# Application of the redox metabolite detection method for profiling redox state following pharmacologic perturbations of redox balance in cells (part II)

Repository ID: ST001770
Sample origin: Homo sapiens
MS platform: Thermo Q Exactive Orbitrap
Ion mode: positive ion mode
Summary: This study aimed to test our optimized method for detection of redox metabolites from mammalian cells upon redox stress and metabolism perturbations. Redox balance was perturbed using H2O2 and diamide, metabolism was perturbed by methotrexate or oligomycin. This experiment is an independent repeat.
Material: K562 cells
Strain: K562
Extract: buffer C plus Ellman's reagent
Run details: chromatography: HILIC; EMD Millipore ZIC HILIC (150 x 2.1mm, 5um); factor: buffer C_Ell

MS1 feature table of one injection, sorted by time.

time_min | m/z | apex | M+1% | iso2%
5.40 | 154.086 | 8.5e4 | - | -
5.44 | 221.092 | 5.9e5 | - | -
5.44 | 132.110 | 2.8e5 | - | -
5.44 | 631.051 | 2.5e5 | - | -
5.44 | 852.887 | 2.5e5 | - | -
5.44 | 391.283 | 2.1e5 | - | -
5.44 | 86.100 | 2.0e5 | - | -
5.44 | 805.944 | 1.6e5 | 73 | -
5.44 | 360.362 | 1.4e5 | - | -
5.44 | 438.378 | 8.5e4 | - | -
5.44 | 244.117 | 8.0e4 | - | -
5.44 | 174.127 | 7.2e4 | - | -
5.44 | 126.055 | 6.8e4 | - | -
5.44 | 323.015 | 6.4e4 | - | -
5.48 | 121.072 | 3.0e5 | - | -
5.48 | 421.334 | 1.5e5 | - | -
5.48 | 184.181 | 1.3e5 | - | -
5.48 | 772.969 | 1.1e5 | - | -
5.48 | 320.133 | 1.1e5 | - | -
5.48 | 488.358 | 1.1e5 | - | -
5.48 | 145.170 | 8.7e4 | - | -
5.48 | 460.268 | 7.5e4 | - | -
5.48 | 820.914 | 6.9e4 | - | -
5.48 | 128.107 | 5.9e4 | - | -
5.51 | 205.119 | 1.6e5 | - | -
5.51 | 100.112 | 1.5e5 | - | -
5.51 | 204.106 | 1.5e5 | - | -
5.51 | 227.086 | 1.0e5 | - | -
5.51 | 653.102 | 8.7e4 | - | -
5.51 | 151.112 | 7.6e4 | - | -
5.51 | 219.195 | 6.7e4 | - | -
5.55 | 173.092 | 5.6e5 | - | -
5.55 | 228.097 | 4.3e5 | - | -
5.55 | 155.081 | 3.1e5 | - | -
5.55 | 428.275 | 2.0e5 | - | -
5.55 | 464.372 | 9.3e4 | - | -
5.55 | 242.157 | 7.8e4 | - | -
5.55 | 101.060 | 5.4e4 | - | -
5.58 | 266.088 | 8.8e5 | 10 | -
5.58 | 204.115 | 8.6e5 | - | -
5.58 | 339.263 | 7.1e5 | 22 | -
5.58 | 204.110 | 3.4e5 | - | -
5.58 | 76.076 | 3.3e5 | - | -
5.58 | 383.399 | 1.2e5 | - | -
5.58 | 204.087 | 1.1e5 | - | -
5.58 | 205.104 | 8.2e4 | - | -
5.58 | 721.591 | 6.8e4 | - | -
5.58 | 570.456 | 6.0e4 | - | -
5.62 | 284.196 | 9.7e5 | 15 | -
5.62 | 127.061 | 8.6e5 | - | -
5.62 | 202.118 | 4.3e5 | - | -
5.62 | 205.120 | 3.2e5 | - | -
5.62 | 408.970 | 3.2e5 | - | -
5.62 | 85.028 | 2.9e5 | - | -
5.62 | 431.383 | 2.4e5 | 31 | -
5.62 | 216.098 | 1.7e5 | - | -
5.62 | 128.045 | 1.6e5 | - | -
5.62 | 440.267 | 1.2e5 | - | -
5.62 | 358.233 | 1.1e5 | - | -
5.62 | 374.062 | 1.1e5 | - | -
5.62 | 372.065 | 1.1e5 | - | -
5.62 | 227.175 | 1.1e5 | - | -
5.62 | 88.050 | 9.1e4 | - | -
5.62 | 367.004 | 8.8e4 | - | -
5.62 | 436.341 | 8.7e4 | - | -
5.62 | 123.040 | 8.7e4 | - | -
5.62 | 90.091 | 8.5e4 | - | -
5.62 | 664.460 | 8.3e4 | - | -
5.62 | 131.053 | 8.3e4 | - | -
5.62 | 336.325 | 7.6e4 | - | -
5.62 | 132.066 | 6.2e4 | - | -
5.65 | 204.136 | 2.1e5 | - | -
5.65 | 560.469 | 1.1e5 | - | -
5.65 | 482.404 | 8.9e4 | - | -
5.65 | 102.091 | 8.8e4 | - | -
5.65 | 325.142 | 8.6e4 | - | -
5.65 | 477.151 | 8.2e4 | - | -
5.65 | 304.247 | 7.8e4 | - | -
5.65 | 155.106 | 5.9e4 | - | -
5.65 | 283.174 | 5.6e4 | - | -
5.69 | 284.098 | 8.0e5 | 12 | -
5.69 | 163.079 | 5.9e5 | 9 | -
5.69 | 145.049 | 5.4e5 | - | -
5.69 | 116.070 | 5.1e5 | - | -
5.69 | 300.120 | 3.6e5 | - | -
5.69 | 84.044 | 1.9e5 | - | -
5.69 | 151.096 | 1.5e5 | - | -
5.69 | 189.087 | 1.4e5 | - | -
5.69 | 177.058 | 1.4e5 | - | -
5.69 | 332.144 | 1.3e5 | - | -
5.69 | 710.199 | 1.1e5 | - | -
5.69 | 168.090 | 9.4e4 | - | -
5.69 | 252.997 | 9.3e4 | - | -
5.69 | 195.101 | 7.9e4 | - | -
5.69 | 261.242 | 7.7e4 | - | -
5.69 | 270.217 | 6.9e4 | - | -
5.69 | 147.022 | 6.9e4 | - | -
5.73 | 194.084 | 6.3e5 | - | -
5.73 | 160.097 | 3.1e5 | - | -
5.73 | 356.279 | 2.5e5 | - | -
